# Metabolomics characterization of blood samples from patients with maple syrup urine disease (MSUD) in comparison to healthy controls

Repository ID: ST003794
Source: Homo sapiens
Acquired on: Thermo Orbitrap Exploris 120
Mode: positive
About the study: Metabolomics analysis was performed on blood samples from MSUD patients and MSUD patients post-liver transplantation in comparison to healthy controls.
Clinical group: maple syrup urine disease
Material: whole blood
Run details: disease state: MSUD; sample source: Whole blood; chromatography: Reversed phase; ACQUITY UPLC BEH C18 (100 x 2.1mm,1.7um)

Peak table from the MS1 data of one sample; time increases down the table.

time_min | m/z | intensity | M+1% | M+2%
2.33 | 296.1463 | 2.0e5 | - | -
2.33 | 180.9898 | 1.7e5 | - | -
2.33 | 143.9589 | 1.6e5 | - | -
2.33 | 97.5146 | 1.5e5 | - | -
2.33 | 99.0139 | 1.3e5 | - | -
2.33 | 186.9810 | 9.3e5 | 9 | 15
2.33 | 141.9587 | 9.2e5 | - | -
2.33 | 112.0182 | 8.2e5 | - | -
2.33 | 605.4239 | 1.6e5 | 46 | -
2.34 | 644.4948 | 1.3e6 | 34 | 8
2.34 | 110.5219 | 5.6e5 | - | -
2.34 | 247.1666 | 5.6e5 | 15 | -
2.34 | 109.0226 | 4.2e5 | - | -
2.34 | 517.3712 | 3.9e5 | - | -
2.34 | 577.3715 | 3.6e5 | 39 | -
2.34 | 540.4473 | 3.5e5 | - | -
2.34 | 99.5124 | 3.0e5 | - | -
2.34 | 741.5299 | 2.5e5 | - | -
2.34 | 205.0171 | 2.1e5 | - | -
2.34 | 226.0121 | 2.1e5 | - | -
2.34 | 665.4241 | 1.7e5 | - | -
2.34 | 560.3116 | 1.6e5 | - | -
2.34 | 822.5413 | 1.5e5 | - | -
2.34 | 132.5313 | 1.5e5 | - | -
2.34 | 632.3331 | 1.4e5 | - | -
2.34 | 130.5218 | 1.3e5 | - | -
2.34 | 432.7635 | 1.3e5 | - | -
2.34 | 812.5206 | 1.2e5 | - | -
2.34 | 534.2959 | 1.1e6 | 26 | 5
2.34 | 473.3450 | 6.2e5 | - | -
2.34 | 489.3190 | 3.9e5 | 25 | -
2.34 | 561.3974 | 3.0e5 | 31 | -
2.34 | 848.5585 | 2.8e5 | - | -
2.34 | 621.3976 | 2.6e5 | - | -
2.34 | 584.4735 | 2.0e5 | 45 | -
2.34 | 427.2455 | 1.9e5 | - | -
2.34 | 620.3926 | 1.4e5 | - | -
2.34 | 810.5059 | 1.4e5 | 51 | -
2.34 | 821.5294 | 1.2e5 | - | -
2.34 | 363.3105 | 4.5e5 | 26 | -
2.34 | 533.3453 | 4.4e5 | 28 | -
2.34 | 445.2926 | 2.4e5 | 29 | -
2.34 | 121.9663 | 2.3e5 | - | -
2.34 | 430.3220 | 2.2e5 | - | -
2.35 | 408.3684 | 9.8e5 | 24 | -
2.35 | 364.3422 | 7.4e5 | 28 | -
2.35 | 452.3947 | 6.7e5 | 27 | -
2.35 | 496.4208 | 5.6e5 | 30 | -
2.35 | 796.5259 | 5.5e5 | - | -
2.35 | 385.2925 | 5.4e5 | 22 | -
2.35 | 443.2195 | 3.0e5 | 36 | -
2.35 | 742.5371 | 1.6e5 | - | -
2.35 | 518.3744 | 1.3e5 | - | -
2.35 | 343.7874 | 3.3e5 | - | -
2.35 | 820.5260 | 2.4e5 | - | -
2.35 | 401.2663 | 2.2e5 | - | -
2.35 | 636.3877 | 2.1e5 | - | -
2.35 | 337.3143 | 1.5e5 | - | -
2.35 | 558.4031 | 1.5e5 | 76 | -
2.35 | 399.7639 | 1.3e5 | - | -
2.35 | 856.5471 | 1.2e5 | - | -
2.36 | 474.3484 | 1.7e5 | - | -
2.36 | 580.4167 | 1.3e5 | 56 | -
2.37 | 429.3187 | 8.6e5 | - | -
2.37 | 336.3109 | 5.7e5 | - | -
2.37 | 357.2402 | 1.9e5 | - | -
2.37 | 799.5448 | 1.7e5 | - | -
2.37 | 165.1135 | 2.9e5 | - | -
2.37 | 319.2843 | 2.6e5 | - | -
2.37 | 622.4087 | 2.5e5 | - | -
2.37 | 797.5293 | 2.4e5 | - | -
2.37 | 514.3769 | 2.2e5 | 50 | -
2.37 | 817.5784 | 1.3e5 | - | -
2.37 | 536.8916 | 1.3e5 | - | -
2.38 | 341.2662 | 3.5e5 | - | -
2.38 | 492.3637 | 2.7e5 | 55 | -
2.38 | 849.5617 | 1.3e5 | - | -
2.38 | 666.4348 | 2.1e5 | - | -
2.38 | 67.0415 | 1.2e5 | - | -
2.39 | 352.2910 | 2.4e5 | - | -
2.39 | 536.3900 | 2.2e5 | - | -
2.39 | 470.3505 | 3.1e5 | 54 | -
2.40 | 448.3374 | 2.3e5 | 57 | -
2.40 | 115.1232 | 2.3e5 | - | -
2.40 | 790.5896 | 1.6e5 | 62 | 37
2.40 | 226.9515 | 1.3e5 | - | -
2.41 | 450.3790 | 3.7e5 | - | -
2.41 | 371.1011 | 1.4e5 | - | -
2.42 | 409.2012 | 2.4e5 | - | -
2.42 | 554.1761 | 4.6e5 | 48 | 29
2.42 | 610.1844 | 1.5e5 | - | -
2.42 | 478.4103 | 1.3e5 | - | -
2.43 | 399.2110 | 1.9e5 | 22 | -
2.43 | 454.2929 | 1.2e5 | - | -
2.43 | 377.2291 | 1.2e6 | 21 | 9
2.43 | 746.5634 | 4.2e5 | 40 | 13
2.43 | 702.5369 | 7.4e5 | 40 | 10
2.43 | 740.5230 | 2.6e5 | - | -
2.44 | 768.5549 | 1.9e5 | - | -
2.44 | 547.3609 | 1.8e5 | - | -
2.44 | 582.2074 | 1.6e5 | - | -
2.44 | 766.5746 | 1.4e5 | 69 | -
2.44 | 658.5105 | 1.3e6 | 40 | 8
2.44 | 772.5493 | 8.9e5 | - | -
2.44 | 725.5574 | 5.8e5 | 43 | 8
2.44 | 833.5873 | 3.5e5 | - | -
2.44 | 772.5843 | 2.9e5 | - | -
2.44 | 805.5562 | 2.4e5 | - | -
2.44 | 768.5909 | 2.4e5 | - | -
2.44 | 575.4131 | 2.2e5 | 45 | -
2.44 | 770.6067 | 1.6e5 | 57 | -
2.44 | 591.3871 | 1.4e5 | - | -
2.44 | 830.5700 | 1.4e5 | 58 | -
2.44 | 598.4893 | 1.2e5 | - | -
2.45 | 636.4240 | 4.4e5 | 38 | -
2.45 | 794.5311 | 2.5e5 | 46 | -
2.45 | 531.3869 | 3.4e5 | 36 | -
2.45 | 619.4396 | 1.5e5 | - | -
2.45 | 795.6094 | 1.4e5 | - | -
2.46 | 818.5908 | 4.1e5 | 55 | -
2.46 | 773.5527 | 3.7e5 | - | -
2.46 | 554.4628 | 2.5e5 | 32 | -
2.46 | 503.3348 | 2.4e5 | - | -
2.46 | 84.5100 | 2.4e5 | - | -
2.46 | 840.5734 | 2.3e5 | - | -
2.46 | 773.5879 | 1.3e5 | 41 | -
2.46 | 487.3607 | 8.6e5 | 28 | -
2.46 | 510.4366 | 6.9e5 | 31 | -
2.46 | 804.5523 | 3.7e5 | - | -
2.46 | 379.3611 | 3.3e5 | - | -
2.47 | 466.4103 | 1.4e6 | 26 | -
2.47 | 423.3875 | 4.0e5 | - | -
2.47 | 151.0965 | 2.6e5 | - | -
2.47 | 744.5911 | 2.0e5 | 48 | -
2.47 | 836.6181 | 1.3e5 | - | -
2.47 | 378.3578 | 1.5e6 | - | -
2.47 | 377.3261 | 8.7e5 | 25 | -
2.47 | 355.2819 | 7.2e5 | 17 | -
2.47 | 701.5597 | 6.7e5 | - | -
2.47 | 729.5912 | 4.1e5 | 51 | -
2.47 | 675.5440 | 3.6e5 | 55 | -
2.47 | 459.3083 | 2.7e5 | 30 | -
2.47 | 84.5100 | 2.6e5 | - | -
2.47 | 421.3523 | 2.3e5 | - | -
2.47 | 78.1755 | 1.7e5 | - | -
2.47 | 480.3085 | 1.5e5 | - | -
2.47 | 90.0673 | 1.4e5 | - | -
2.48 | 422.3841 | 1.6e6 | - | -
2.48 | 350.3265 | 1.4e6 | 21 | 3
2.48 | 399.3081 | 1.0e6 | 23 | -
2.48 | 343.2857 | 7.4e5 | - | -
2.48 | 195.1227 | 3.6e5 | - | -
2.48 | 415.2820 | 1.5e5 | - | -
2.48 | 371.2558 | 1.5e5 | - | -
2.48 | 333.3000 | 4.6e5 | 20 | -
2.48 | 672.4227 | 2.9e5 | - | -
2.48 | 174.1277 | 1.6e5 | - | -
2.48 | 297.2900 | 1.4e5 | - | -
2.50 | 207.1240 | 1.9e5 | - | -
2.50 | 650.4397 | 6.9e5 | 40 | 9
2.50 | 705.5812 | 3.2e5 | - | -
2.50 | 766.5390 | 2.1e5 | 52 | -
2.50 | 510.3556 | 1.8e5 | 30 | -
2.55 | 182.9851 | 6.4e5 | 7 | -
2.55 | 110.0202 | 1.2e6 | - | -
2.55 | 98.5122 | 5.0e5 | - | -
2.55 | 84.5100 | 2.7e5 | - | -
2.55 | 141.9586 | 2.1e5 | - | -
2.55 | 89.5068 | 2.1e5 | - | -
2.55 | 716.5524 | 1.9e5 | - | -
2.56 | 672.5262 | 3.1e5 | - | -
2.56 | 154.9903 | 2.4e5 | - | -
2.57 | 541.4507 | 2.1e5 | - | -
2.58 | 496.4209 | 9.9e5 | - | -
2.58 | 628.4998 | 4.0e5 | 36 | -
2.58 | 673.5291 | 1.4e5 | 26 | -
2.58 | 763.5947 | 1.3e5 | - | -
2.58 | 74.0958 | 2.2e5 | - | -
2.58 | 638.4033 | 1.2e5 | - | -
2.59 | 457.3501 | 4.1e5 | - | -
2.60 | 501.3763 | 1.3e5 | - | -
2.60 | 88.1123 | 1.7e6 | - | -
2.60 | 452.3947 | 1.6e6 | 26 | -
2.60 | 436.3997 | 7.5e5 | 28 | 5
2.60 | 540.4473 | 7.0e5 | - | -
2.60 | 584.4735 | 5.4e5 | 31 | 8
2.60 | 413.3238 | 4.4e5 | 29 | -
2.60 | 84.5100 | 2.2e5 | - | -
2.61 | 392.3735 | 7.7e5 | 23 | -
2.61 | 391.3418 | 3.4e5 | 27 | -
2.61 | 480.4260 | 2.8e5 | - | -
2.61 | 497.4243 | 2.7e5 | - | -
2.61 | 347.3156 | 1.8e5 | 20 | -
2.61 | 364.3422 | 8.4e5 | 21 | -
2.61 | 369.2975 | 3.3e5 | - | -
2.65 | 628.1951 | 1.4e5 | 54 | -
2.66 | 101.0712 | 1.5e6 | - | -
2.67 | 83.0605 | 5.3e5 | - | -
2.67 | 87.0918 | 4.7e5 | - | -
2.67 | 128.1184 | 4.2e5 | - | -
